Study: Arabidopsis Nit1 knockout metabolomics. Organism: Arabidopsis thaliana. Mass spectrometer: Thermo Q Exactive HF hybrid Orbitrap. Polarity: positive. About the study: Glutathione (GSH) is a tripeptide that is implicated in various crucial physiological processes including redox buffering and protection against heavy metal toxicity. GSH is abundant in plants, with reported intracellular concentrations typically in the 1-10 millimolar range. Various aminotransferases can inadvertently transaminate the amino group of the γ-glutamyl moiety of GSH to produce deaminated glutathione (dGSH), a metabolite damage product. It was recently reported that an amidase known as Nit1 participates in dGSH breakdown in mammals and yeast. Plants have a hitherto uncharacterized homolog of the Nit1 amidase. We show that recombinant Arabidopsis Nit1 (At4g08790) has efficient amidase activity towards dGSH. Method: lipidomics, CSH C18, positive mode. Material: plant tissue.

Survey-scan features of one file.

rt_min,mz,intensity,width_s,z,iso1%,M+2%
4.51,143.877,1.0e6,3,-,-,-
4.51,424.794,9.9e5,3,2,57,-
4.51,903.490,9.2e5,2,1,45,40
4.51,191.383,8.1e5,3,-,-,-
4.51,812.580,6.7e5,3,1,48,-
4.51,144.124,6.5e5,3,-,-,-
4.51,715.510,5.2e5,7,-,-,-
4.51,191.389,5.1e5,2,-,-,-
4.51,186.876,4.9e5,2,-,-,-
4.51,417.240,4.5e5,2,-,-,-
4.51,729.508,4.2e5,2,-,-,-
4.51,713.496,3.9e5,2,-,-,-
4.51,144.128,3.8e5,3,-,-,-
4.51,626.537,3.5e5,3,-,-,-
4.51,868.595,3.3e5,3,-,-,-
4.51,186.881,3.2e5,3,-,-,-
4.52,397.347,3.1e6,3,1,31,-
4.52,163.133,1.7e6,8,-,-,-
4.52,214.099,6.4e5,9,-,-,-
4.52,806.578,5.6e5,2,1,51,-
4.52,247.167,5.0e5,14,-,-,-
4.52,646.426,3.5e5,5,2,85,-
4.52,191.071,2.9e5,9,-,-,-
4.53,445.368,2.9e5,3,-,-,-
4.54,688.491,2.7e6,4,1,43,11
4.54,601.519,2.3e6,3,1,37,-
4.54,878.577,1.6e6,3,1,50,-
4.54,861.550,7.7e5,3,-,-,-
4.54,785.561,6.7e5,2,-,-,-
4.54,301.141,6.0e5,2,-,-,-
4.54,909.500,5.7e5,3,1,72,46
4.54,429.373,5.4e5,3,-,-,-
4.54,459.383,3.8e5,2,-,-,-
4.54,903.564,3.7e5,5,-,-,-
4.54,477.414,2.8e5,2,-,-,-
4.54,796.596,2.5e6,3,1,48,-
4.54,563.468,9.2e5,4,-,-,-
4.54,774.564,6.6e5,2,-,-,-
4.54,751.535,3.8e5,2,-,-,-
4.55,214.078,1.3e6,15,-,-,-
4.56,385.347,1.5e6,3,1,36,-
4.56,309.242,1.1e6,3,-,-,-
4.57,189.636,2.1e6,3,-,-,-
4.57,571.472,1.9e6,3,1,40,-
4.57,337.274,1.5e6,3,-,-,-
4.57,756.180,1.3e6,4,-,-,-
4.57,192.137,1.2e6,3,-,-,-
4.57,192.142,6.3e5,2,-,-,-
4.57,192.388,5.1e5,2,-,-,-
4.57,189.642,1.4e6,3,-,-,-
4.58,304.210,1.3e6,8,-,-,-
4.59,125.000,1.6e6,4,-,-,-
4.60,215.088,6.6e5,3,-,-,-
4.60,573.488,3.1e6,3,1,52,-
4.60,233.153,2.2e6,3,-,-,-
4.60,233.161,1.5e6,3,-,-,-
4.60,782.174,1.2e6,3,-,-,-
4.60,233.405,1.1e6,3,-,-,-
4.60,196.146,1.1e6,5,-,-,-
4.60,782.987,8.2e5,3,-,-,-
4.60,233.411,6.6e5,3,-,-,-
4.62,159.011,7.9e5,2,-,-,-
4.62,689.497,3.8e5,3,-,-,-
4.64,751.570,5.5e5,2,-,-,-
4.65,570.510,2.3e6,2,1,30,-
4.65,891.564,1.1e6,5,-,-,-
4.65,806.529,1.0e6,2,-,-,-
4.65,413.802,9.2e5,3,2,60,-
4.65,339.290,6.1e5,5,-,-,-
4.65,337.274,3.1e6,3,1,26,-
4.65,198.641,2.8e6,3,-,-,-
4.65,198.647,1.7e6,3,-,-,-
4.65,198.892,1.3e6,3,-,-,-
4.65,777.553,1.1e6,3,-,-,-
4.65,198.897,9.3e5,3,-,-,-
4.65,827.602,7.3e5,2,-,-,-
4.65,796.540,3.8e5,2,-,-,-
4.66,279.150,3.2e5,2,-,-,-
4.67,741.537,5.0e5,2,-,-,-
4.67,597.488,2.2e6,3,1,48,-
4.67,821.589,1.7e6,4,-,-,-
4.67,798.589,1.0e6,3,-,-,-
4.67,137.370,3.2e5,3,-,-,-
4.68,963.604,2.7e6,4,1,49,-
4.68,790.561,1.5e6,3,1,40,-
4.68,743.484,9.8e5,3,-,-,-
4.68,815.507,7.3e5,4,1,66,-
4.68,187.058,4.5e5,3,-,-,-
4.68,186.135,3.0e5,2,-,-,-
4.69,718.539,1.9e6,3,1,44,-
4.69,179.139,3.8e5,3,-,-,-
4.69,601.520,9.8e5,3,1,56,-
4.69,216.095,8.8e5,9,-,-,-
4.69,156.113,7.6e5,6,-,-,-
4.69,214.070,3.4e5,3,-,-,-
4.69,773.530,3.3e5,2,-,-,-
4.70,214.100,7.5e5,2,-,-,-
4.70,919.559,6.6e5,4,1,65,-
4.70,258.098,4.7e5,2,-,-,-
4.70,214.147,2.9e5,6,-,-,-
4.71,736.490,2.5e6,3,1,46,-
4.71,681.473,9.2e5,2,-,-,-
4.71,214.109,3.4e5,5,-,-,-
4.71,874.640,9.0e5,2,1,51,-
4.71,732.519,3.7e5,1,-,-,-
4.71,726.531,3.7e5,2,-,-,-
4.71,602.478,3.1e5,5,-,-,-
4.73,573.488,3.3e6,3,1,39,-
4.73,178.629,3.2e6,3,-,-,-
4.73,178.874,2.0e6,3,-,-,-
4.73,178.879,1.3e6,3,-,-,-
4.73,202.143,9.0e5,3,-,-,-
4.73,864.619,5.3e5,4,-,-,-
4.73,202.149,5.1e5,3,-,-,-
4.73,179.125,4.8e5,3,-,-,-
4.73,202.394,4.5e5,3,-,-,-
4.73,202.399,2.9e5,3,-,-,-
4.73,179.130,2.7e5,3,-,-,-
4.74,185.127,3.4e6,3,2,12,-
4.74,185.133,2.1e6,3,-,-,-
4.74,599.503,1.8e6,3,1,40,-
4.74,185.378,1.5e6,3,-,-,-
4.74,185.383,1.0e6,4,-,-,-
4.74,769.560,7.8e5,3,-,-,-
4.74,304.206,2.8e5,5,-,-,-
4.76,643.528,5.1e5,4,-,-,-
4.76,886.616,3.6e5,2,-,-,-
4.76,754.539,1.8e6,4,1,51,-
4.76,706.538,4.6e5,3,-,-,-
4.76,144.175,3.6e5,13,-,-,-
4.77,569.436,3.4e6,3,1,38,8
4.77,577.518,3.1e6,4,1,48,12
4.77,837.549,1.2e6,3,1,69,-
4.77,214.101,1.0e6,3,-,-,-
4.77,738.554,4.2e5,2,-,-,-
4.77,778.535,3.4e5,4,-,-,-
4.77,214.071,2.9e5,6,-,-,-
4.78,989.618,2.5e6,3,1,51,21
4.78,854.576,1.8e6,3,1,53,11
4.78,704.523,9.0e5,3,1,43,-
4.78,907.560,7.0e5,2,1,53,-
4.78,781.559,4.8e5,6,-,-,-
4.78,191.071,3.7e5,4,-,-,-
4.78,376.396,3.5e5,1,-,-,-
4.78,146.064,3.2e5,10,-,-,-
4.78,804.553,2.7e5,3,-,-,-
4.78,392.288,1.9e6,17,-,-,-
4.78,641.515,1.9e6,3,1,46,-
4.78,366.264,1.1e6,17,-,-,-
4.78,369.352,6.3e5,3,-,-,-
4.78,841.523,5.8e5,3,1,70,-
4.78,963.602,5.3e5,2,-,-,-
4.78,688.492,4.9e5,4,1,61,-
4.78,800.538,4.9e5,4,-,-,-
4.78,308.208,4.4e5,10,-,-,-
4.78,209.081,4.1e5,6,-,-,-
4.78,848.623,3.4e5,2,-,-,-
4.78,212.074,3.4e5,13,-,-,-
4.79,903.564,2.5e6,3,1,52,24
4.79,923.516,1.3e6,3,1,87,47
4.79,760.595,1.1e6,3,1,38,-
4.79,937.588,9.3e5,3,1,61,-
4.79,156.113,8.3e5,12,-,-,-
4.79,159.011,6.9e5,14,-,-,-
4.79,194.121,5.0e5,10,-,-,-
4.79,778.563,4.6e5,2,-,-,-
4.79,589.520,4.0e5,3,1,27,-
4.79,124.087,3.0e5,16,-,-,-
4.79,778.477,3.0e5,3,-,-,-
4.80,601.426,2.8e5,2,-,-,-
4.81,395.368,7.6e5,3,1,29,-
4.81,784.489,7.5e5,3,1,61,-
4.81,909.539,7.3e5,2,1,80,-
4.81,195.158,3.1e5,9,-,-,-
4.81,324.217,2.3e6,10,-,-,-
4.81,773.519,1.3e6,3,1,36,-
4.81,769.489,1.0e6,4,1,59,20
4.81,797.518,7.5e5,3,1,47,-
4.81,603.536,5.7e5,2,-,-,-
4.81,228.105,5.1e5,12,-,-,-
4.81,478.390,4.7e5,12,-,-,-
4.81,964.622,4.3e5,2,1,41,-
4.81,824.581,4.0e5,4,-,-,-
4.81,214.034,3.1e5,12,-,-,-
4.82,702.508,3.0e6,4,1,49,-
4.82,700.574,1.8e6,4,1,36,11
4.82,301.141,1.8e6,7,1,19,-
4.82,722.555,1.4e6,3,1,46,11
4.82,927.488,6.7e5,2,1,89,44
4.82,864.589,6.0e5,2,1,54,-
4.82,724.489,4.0e5,3,1,41,-
4.82,567.421,2.9e5,3,1,50,-
4.83,214.145,3.3e5,4,-,-,-
4.83,214.080,1.3e6,9,-,-,-
4.83,214.101,1.1e6,4,-,-,-
4.83,214.106,5.0e5,16,-,-,-
4.83,198.177,2.7e5,5,-,-,-
4.85,883.538,1.2e6,2,1,61,-
4.85,411.363,8.0e5,3,1,30,-
4.85,749.518,6.5e5,3,1,42,-
4.85,281.165,5.6e5,17,-,-,-
4.85,187.058,5.2e5,11,-,-,-
4.85,405.786,2.7e5,3,2,61,-
4.86,744.563,1.1e6,3,1,47,12
4.86,214.074,6.1e5,13,-,-,-
4.86,214.109,3.2e5,3,-,-,-
4.86,810.564,2.8e5,2,-,-,-
4.86,944.648,2.8e5,3,1,74,-
4.86,163.133,1.8e6,23,-,-,-
4.86,792.556,1.3e6,4,-,-,-
4.86,913.588,1.1e6,3,1,57,16
4.86,187.062,8.2e5,11,-,-,-
4.86,908.632,7.8e5,4,1,57,-
4.86,767.483,6.9e5,4,1,53,-
4.86,192.639,3.8e5,4,-,-,-
4.86,132.138,3.5e5,7,-,-,-
4.86,338.342,2.7e5,11,-,-,-
4.87,300.145,1.0e6,16,-,-,-
4.87,416.365,3.6e5,3,-,-,-
4.88,242.121,5.5e5,15,-,-,-
4.88,325.221,4.5e5,10,-,-,-
4.89,891.564,1.8e6,3,1,58,18
4.89,236.168,1.8e6,17,-,-,-
4.89,613.267,1.7e6,3,1,30,12
4.89,425.802,1.2e6,3,2,46,-
4.89,413.267,4.7e5,7,-,-,-
4.89,129.102,4.0e5,11,-,-,-
4.89,818.569,3.7e5,3,-,-,-
4.89,819.571,3.4e5,3,-,-,-
4.89,230.141,2.8e5,9,-,-,-
4.89,880.593,3.4e6,2,1,48,11
4.89,604.495,3.1e6,3,1,35,-
4.89,863.566,1.6e6,3,1,53,-
4.89,786.574,1.1e6,3,1,52,-
4.89,885.548,9.6e5,2,1,65,-
4.89,764.532,8.8e5,7,1,51,-
4.89,436.343,7.5e5,10,-,-,-
4.89,350.255,7.4e5,13,-,-,-
4.89,919.559,7.2e5,6,-,-,-
4.89,793.499,7.0e5,3,-,-,-
4.89,183.135,6.8e5,4,-,-,-
4.89,923.518,5.8e5,2,1,63,42
4.89,209.081,5.4e5,7,-,-,-
4.89,258.098,5.4e5,11,-,-,-
4.89,967.578,5.0e5,3,-,-,-
4.89,576.498,5.0e5,3,-,-,-
4.89,247.167,4.8e5,12,-,-,-
4.89,183.141,4.7e5,3,-,-,-
4.89,609.450,4.0e5,2,-,-,-
4.89,869.544,3.9e5,2,1,84,-
4.89,909.538,3.7e5,2,-,-,-
4.89,429.374,3.7e5,6,-,-,-
4.89,816.651,3.5e5,8,1,60,-
4.89,393.291,3.5e5,11,-,-,-
4.89,632.528,3.2e5,1,-,-,-
4.89,183.386,3.0e5,2,-,-,-
4.89,791.530,3.0e5,1,-,-,-
4.89,583.416,2.7e5,7,-,-,-
4.90,214.102,1.1e6,5,-,-,-
4.90,200.074,7.2e5,12,-,-,-
4.90,188.055,5.5e5,11,-,-,-
4.90,259.148,2.9e5,2,-,-,-
4.91,901.550,5.5e5,3,1,61,-
4.91,899.534,2.9e5,2,-,-,-
4.92,794.593,3.1e6,2,1,52,-
4.92,404.778,1.4e6,4,2,39,-
4.92,808.550,9.6e5,4,1,60,-
4.92,793.566,7.9e5,6,-,-,-
4.92,144.377,7.3e5,3,-,-,-
4.92,191.637,6.5e5,3,-,-,-
4.92,836.639,6.3e5,2,1,49,-
4.92,784.548,4.8e5,3,-,-,-
4.92,920.563,4.7e5,6,-,-,-
4.92,144.381,4.3e5,3,-,-,-
4.92,191.642,4.1e5,3,-,-,-
4.92,765.619,4.1e5,3,-,-,-
4.92,601.426,3.6e5,3,-,-,-
4.92,392.779,3.5e5,4,-,-,-
4.92,551.424,3.3e5,2,-,-,-
4.92,870.608,3.0e5,2,-,-,-
4.92,191.887,2.9e5,2,-,-,-
4.92,383.332,2.7e5,2,-,-,-
4.92,144.628,2.7e5,2,-,-,-
4.92,237.172,2.7e5,10,-,-,-
4.93,744.564,2.0e6,3,1,46,-
4.93,903.564,1.2e6,3,1,58,19
4.93,747.609,1.2e6,7,1,57,26
4.93,728.524,8.9e5,3,1,41,-
4.93,813.549,8.4e5,2,1,36,-
4.93,629.515,5.5e5,2,-,-,-
4.93,972.663,5.2e5,3,1,59,-
4.93,279.153,4.6e5,4,-,-,-
4.93,691.511,3.2e5,7,-,-,-
4.93,192.139,2.9e5,10,-,-,-
4.94,563.504,5.3e5,2,-,-,-
4.94,740.523,4.8e5,2,-,-,-
4.94,170.097,3.7e5,1,-,-,-
4.95,769.567,1.7e6,4,2,104,-
4.95,466.535,8.7e5,2,-,-,-
4.96,759.944,4.1e5,3,-,-,-
4.97,304.211,1.5e6,3,-,-,-
4.97,741.389,1.2e6,3,-,-,-
4.97,125.000,8.3e5,4,-,-,-
4.97,190.140,2.0e6,4,-,-,-
4.98,776.356,1.3e6,3,-,-,-
4.98,758.934,1.1e6,3,-,-,-
4.99,593.514,1.4e6,4,1,53,-
4.99,233.665,4.6e5,3,-,-,-
4.99,233.915,4.0e5,2,-,-,-
4.99,184.074,3.5e6,4,-,-,-
4.99,311.259,1.4e6,3,-,-,-
4.99,233.658,1.3e6,4,-,-,-
4.99,613.483,7.6e5,2,-,-,-
4.99,233.909,4.4e5,3,-,-,-
5.01,782.566,1.3e6,5,1,40,-
5.02,788.545,2.0e6,4,-,-,-
5.02,339.290,1.4e6,3,-,-,-
5.02,900.635,1.2e6,3,1,48,-
5.02,309.243,9.6e5,2,-,-,-
5.03,728.524,3.2e6,3,1,42,-
5.03,937.570,2.9e6,3,1,50,-
5.03,939.515,2.7e6,3,1,70,36
5.03,214.101,1.1e6,5,-,-,-
5.03,753.553,7.1e5,3,-,-,-
5.03,714.507,5.2e5,2,-,-,-
5.03,814.560,4.0e5,2,-,-,-
5.03,764.533,3.2e5,2,-,-,-
5.04,196.394,3.3e6,3,-,-,-
5.04,690.508,2.8e6,5,-,-,-
5.04,573.488,2.3e6,5,1,44,-
5.04,335.258,2.3e6,4,1,24,-
5.04,196.399,2.2e6,3,-,-,-
5.04,808.547,1.6e6,3,1,60,-
5.04,536.166,1.3e6,3,1,55,20
5.04,192.641,1.0e6,3,-,-,-
5.04,192.647,7.1e5,5,-,-,-
5.04,192.892,4.5e5,3,-,-,-
5.04,807.070,3.4e5,3,-,-,-
5.04,754.539,1.0e6,3,1,59,-
5.04,383.368,9.5e5,3,-,-,-
5.04,795.577,7.7e5,3,2,117,-
5.04,608.526,5.1e5,4,-,-,-
5.05,960.662,2.6e6,3,1,72,27
5.05,242.121,6.8e5,8,-,-,-
5.06,691.512,1.1e6,5,-,-,-
5.06,808.578,9.2e5,3,-,-,-
5.06,604.539,8.0e5,3,-,-,-
5.06,599.504,7.3e5,6,-,-,-
5.06,199.145,4.7e5,5,-,-,-
5.06,791.507,4.0e5,4,-,-,-
5.07,792.576,1.3e6,3,-,-,-
5.07,603.535,1.3e6,3,-,-,-
5.07,909.540,1.2e6,2,1,80,38
5.07,825.748,4.4e5,2,-,-,-
5.07,919.557,4.1e5,2,-,-,-
5.07,276.199,3.4e5,2,-,-,-
5.07,927.535,3.0e5,3,-,-,-
5.07,195.158,2.9e5,6,-,-,-
5.08,214.033,3.7e5,6,-,-,-
5.09,905.507,1.4e6,3,1,71,46
5.09,214.080,1.3e6,3,-,-,-
5.09,214.101,1.2e6,5,-,-,-
5.09,214.074,6.8e5,3,-,-,-
5.09,230.140,2.8e5,3,-,-,-
5.09,324.217,1.5e6,7,1,23,-
5.09,301.141,1.2e6,3,1,21,-
5.09,965.619,8.9e5,4,-,-,-
5.09,279.152,4.6e5,8,-,-,-
5.09,413.267,2.9e5,3,-,-,-
5.10,817.523,1.0e6,3,-,-,-
5.10,824.627,9.8e5,3,1,56,-
5.10,339.290,6.9e5,3,-,-,-
5.10,823.605,4.6e5,3,-,-,-
5.10,188.055,4.2e5,4,-,-,-
5.10,436.342,3.7e5,3,-,-,-
5.10,478.390,3.3e5,4,-,-,-
5.11,619.522,5.3e5,3,-,-,-
5.11,367.268,2.7e5,3,-,-,-
5.12,586.439,1.0e6,3,1,34,-
5.12,832.583,3.9e5,2,-,-,-
5.12,924.271,3.8e5,3,-,-,-
5.12,926.269,3.5e5,2,-,-,-
5.12,214.144,3.0e5,3,-,-,-
5.13,202.647,4.9e5,4,-,-,-
5.13,171.149,4.8e5,6,-,-,-
5.13,925.271,3.7e5,3,-,-,-
5.13,716.860,2.8e5,2,-,-,-
5.13,202.652,2.8e5,4,-,-,-
5.14,716.174,6.4e5,3,-,-,-
5.14,740.512,4.7e5,4,-,-,-
5.14,179.634,3.8e5,3,-,-,-
5.14,179.378,2.7e6,3,-,-,-
5.14,179.383,1.6e6,3,-,-,-
5.14,717.586,1.6e6,3,-,-,-
5.14,717.468,1.2e6,3,-,-,-
5.14,554.515,1.1e6,3,1,26,-
5.14,803.629,7.8e5,3,-,-,-
5.14,179.629,5.6e5,3,-,-,-
5.16,923.518,1.7e6,3,1,63,-
5.16,196.645,5.7e5,3,-,-,-
